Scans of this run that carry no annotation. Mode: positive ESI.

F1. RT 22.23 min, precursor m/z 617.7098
{"mz_values": [88.0222, 170.0965, 171.1045, 172.1078, 186.0916, 187.0950, 278.1086, 279.1144, 341.1566, 401.0928],
 "intensity_values": [91, 50, 441, 44, 999, 112, 972, 275, 111, 33]}

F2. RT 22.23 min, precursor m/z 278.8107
{"mz_values": [157.0889, 170.0967, 171.1045, 172.0759, 172.1073, 186.0916, 187.0952, 264.0931, 265.0960],
 "intensity_values": [676, 123, 527, 598, 63, 256, 40, 999, 48]}

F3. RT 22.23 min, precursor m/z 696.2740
{"mz_values": [170.0964, 171.1042, 172.1076, 186.0913, 187.0946, 278.1080, 279.1111, 280.1043],
 "intensity_values": [46, 436, 74, 939, 162, 999, 247, 64]}

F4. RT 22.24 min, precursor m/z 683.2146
{"mz_values": [171.1045, 174.0918, 186.0917, 203.0941, 278.1087, 279.1162, 280.1200, 281.1128, 384.0906, 385.0940, 386.0906, 402.1013, 403.1044, 404.1026],
 "intensity_values": [340, 290, 632, 158, 593, 999, 481, 410, 236, 264, 333, 182, 195, 228]}

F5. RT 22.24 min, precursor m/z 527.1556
{"mz_values": [86.0608, 171.1045, 186.0917, 278.1087, 341.1049, 342.1125, 343.1206, 374.0850, 406.0751, 418.1351, 419.1423, 421.0440, 451.1329, 455.1102],
 "intensity_values": [116, 84, 196, 243, 74, 65, 81, 66, 385, 999, 112, 82, 126, 88]}

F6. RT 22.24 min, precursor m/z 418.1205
{"mz_values": [170.0973, 171.1046, 172.1080, 186.0917, 187.0950, 278.1088, 279.1122, 280.1049],
 "intensity_values": [49, 999, 146, 745, 123, 732, 155, 44]}

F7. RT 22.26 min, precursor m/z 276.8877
{"mz_values": [170.0967, 171.1045, 186.0916],
 "intensity_values": [60, 999, 820]}

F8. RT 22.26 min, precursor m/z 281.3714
{"mz_values": [157.0889, 158.0923, 159.0958, 170.0966, 171.1045, 172.0760, 172.1075, 173.0795, 173.1113, 174.0805, 187.0953, 266.0888, 267.0921],
 "intensity_values": [663, 127, 85, 112, 196, 578, 90, 91, 42, 58, 47, 999, 123]}

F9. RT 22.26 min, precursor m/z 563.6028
{"mz_values": [88.0221, 159.1044, 171.1048, 186.0918, 187.0958, 264.0930, 278.1089, 279.1164, 280.1190, 281.1114, 282.1172, 283.1182, 287.1136],
 "intensity_values": [93, 41, 284, 344, 49, 34, 419, 999, 108, 158, 130, 129, 57]}

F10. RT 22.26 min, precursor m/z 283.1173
{"mz_values": [157.0889, 158.0923, 159.0958, 171.1019, 172.0760, 172.1078, 173.0794, 173.1104, 174.0821, 186.0917, 266.0891, 267.0922, 268.0935, 283.1174],
 "intensity_values": [211, 556, 65, 122, 263, 211, 702, 50, 82, 30, 67, 999, 172, 570]}

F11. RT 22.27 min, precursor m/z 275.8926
{"mz_values": [88.0221, 168.0814, 169.0888, 171.1046, 186.0918, 230.0642],
 "intensity_values": [81, 458, 522, 982, 999, 60]}

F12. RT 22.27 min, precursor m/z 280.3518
{"mz_values": [157.0889, 158.0923, 170.0966, 171.1044, 172.0760, 172.1077, 173.0795, 174.0929, 186.0916, 187.0950, 264.0931, 265.0960, 266.0888],
 "intensity_values": [928, 331, 148, 339, 831, 180, 281, 32, 99, 50, 999, 623, 145]}

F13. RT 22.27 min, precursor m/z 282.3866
{"mz_values": [157.0889, 158.0923, 159.0958, 171.1017, 172.0760, 172.1077, 173.0794, 173.1106, 174.0822, 266.0886, 267.0922, 268.0934],
 "intensity_values": [180, 502, 39, 121, 181, 177, 509, 35, 39, 67, 999, 85]}

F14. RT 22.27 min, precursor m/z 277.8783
{"mz_values": [157.0889, 170.0967, 171.1045, 172.0760, 172.1074, 186.0917, 187.0951, 264.0931],
 "intensity_values": [629, 147, 764, 533, 58, 473, 47, 999]}

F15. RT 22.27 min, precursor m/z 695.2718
{"mz_values": [171.1043, 172.1076, 186.0914, 187.0947, 278.1081, 279.1113],
 "intensity_values": [398, 39, 773, 77, 999, 129]}

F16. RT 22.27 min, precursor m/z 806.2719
{"mz_values": [171.1046, 186.0917, 187.0951, 264.0932, 278.1086, 279.1163, 280.1211, 378.0799, 392.0964, 406.0747, 418.1350, 419.1394, 451.1331, 528.1631],
 "intensity_values": [202, 483, 70, 70, 469, 999, 111, 127, 65, 191, 450, 121, 82, 161]}

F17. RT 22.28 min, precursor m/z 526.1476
{"mz_values": [186.0917, 217.0923, 279.1159, 341.1048, 342.1119, 391.1496, 404.1190, 417.1269, 418.1343, 419.1435, 449.1173, 450.1207, 482.1087, 526.1486],
 "intensity_values": [149, 141, 156, 410, 112, 135, 168, 297, 474, 180, 999, 164, 172, 214]}

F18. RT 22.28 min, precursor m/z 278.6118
{"mz_values": [157.0889, 170.0967, 171.1045, 172.0760, 172.1071, 186.0917, 187.0952, 264.0931],
 "intensity_values": [645, 133, 546, 560, 57, 279, 44, 999]}

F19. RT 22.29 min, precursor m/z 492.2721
{"mz_values": [92.1109, 170.0967, 171.1046, 172.1083, 174.0917, 186.0917, 212.2118, 234.0587, 235.0630, 252.0674, 279.1167, 325.1618, 326.1649, 445.2635],
 "intensity_values": [495, 156, 369, 39, 190, 145, 39, 269, 47, 47, 78, 999, 125, 108]}

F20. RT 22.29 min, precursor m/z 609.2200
{"mz_values": [171.1045, 172.0760, 174.0916, 186.0917, 187.0952, 264.0931, 278.1087, 279.1165, 280.1198],
 "intensity_values": [109, 52, 32, 221, 30, 98, 96, 999, 116]}

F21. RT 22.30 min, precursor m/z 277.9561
{"mz_values": [157.0889, 170.0967, 171.1045, 172.0760, 172.1072, 186.0917, 187.0953, 264.0931],
 "intensity_values": [638, 149, 760, 541, 54, 444, 41, 999]}

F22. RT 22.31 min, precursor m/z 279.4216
{"mz_values": [157.0889, 158.0921, 170.0967, 171.1044, 172.0759, 172.1074, 173.0795, 174.0915, 186.0916, 187.0952, 264.0931, 265.0962],
 "intensity_values": [667, 59, 110, 265, 559, 75, 54, 30, 55, 44, 999, 114]}

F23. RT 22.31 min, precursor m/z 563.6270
{"mz_values": [88.0223, 171.1046, 172.0761, 174.0921, 186.0917, 187.0951, 264.0941, 278.1087, 279.1164, 280.1207, 281.1130, 282.1160, 283.1175, 287.1152],
 "intensity_values": [108, 182, 33, 54, 380, 51, 50, 348, 999, 132, 106, 95, 73, 66]}

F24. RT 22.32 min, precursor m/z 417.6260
{"mz_values": [170.0967, 171.1046, 172.1081, 186.0917, 187.0950, 278.1087, 279.1116, 280.1071],
 "intensity_values": [47, 999, 142, 843, 105, 863, 156, 30]}

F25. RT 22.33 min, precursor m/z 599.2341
{"mz_values": [170.0967, 171.1046, 172.0761, 174.0916, 186.0917, 187.0953, 234.0584, 278.1087, 279.1156, 280.1224, 317.1321, 322.0749, 364.1457, 445.1816],
 "intensity_values": [68, 366, 129, 86, 999, 118, 53, 650, 316, 58, 104, 72, 123, 59]}

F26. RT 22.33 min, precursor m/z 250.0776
{"mz_values": [118.0656, 143.0732, 146.0603, 158.0603, 167.9940, 171.0915, 171.1045, 185.1076, 186.0917, 204.0481, 219.0715, 220.0794, 236.0618, 250.0756],
 "intensity_values": [52, 99, 68, 43, 71, 57, 85, 46, 85, 34, 44, 100, 999, 353]}

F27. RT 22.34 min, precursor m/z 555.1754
{"mz_values": [171.1045, 186.0917, 278.1087, 401.1324, 402.1400, 403.1478, 404.1546, 418.1594, 432.1742, 446.1907, 447.1981, 448.2014, 466.1021, 510.1525],
 "intensity_values": [415, 377, 480, 128, 233, 271, 102, 150, 175, 125, 999, 164, 278, 83]}

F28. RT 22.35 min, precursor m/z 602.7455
{"mz_values": [186.0917, 190.0865, 214.0866, 250.0535, 251.0571, 279.1175, 402.1372, 403.1448, 404.1513, 433.1769, 447.1964, 448.2015, 449.1994, 467.1047],
 "intensity_values": [383, 337, 310, 389, 250, 291, 262, 370, 321, 241, 468, 999, 263, 369]}

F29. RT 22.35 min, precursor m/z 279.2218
{"mz_values": [157.0889, 158.0922, 170.0967, 171.1045, 172.0760, 172.1074, 173.0794, 186.0916, 187.0951, 264.0931, 265.0962],
 "intensity_values": [679, 45, 127, 406, 555, 84, 42, 154, 52, 999, 96]}

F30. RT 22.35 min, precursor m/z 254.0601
{"mz_values": [69.0707, 87.0812, 88.0222, 167.9939, 168.9972, 236.0566],
 "intensity_values": [42, 74, 927, 999, 48, 196]}

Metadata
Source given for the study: environmental samples
Material: fracking fluid
Method: amino acid targeted analysis
Study: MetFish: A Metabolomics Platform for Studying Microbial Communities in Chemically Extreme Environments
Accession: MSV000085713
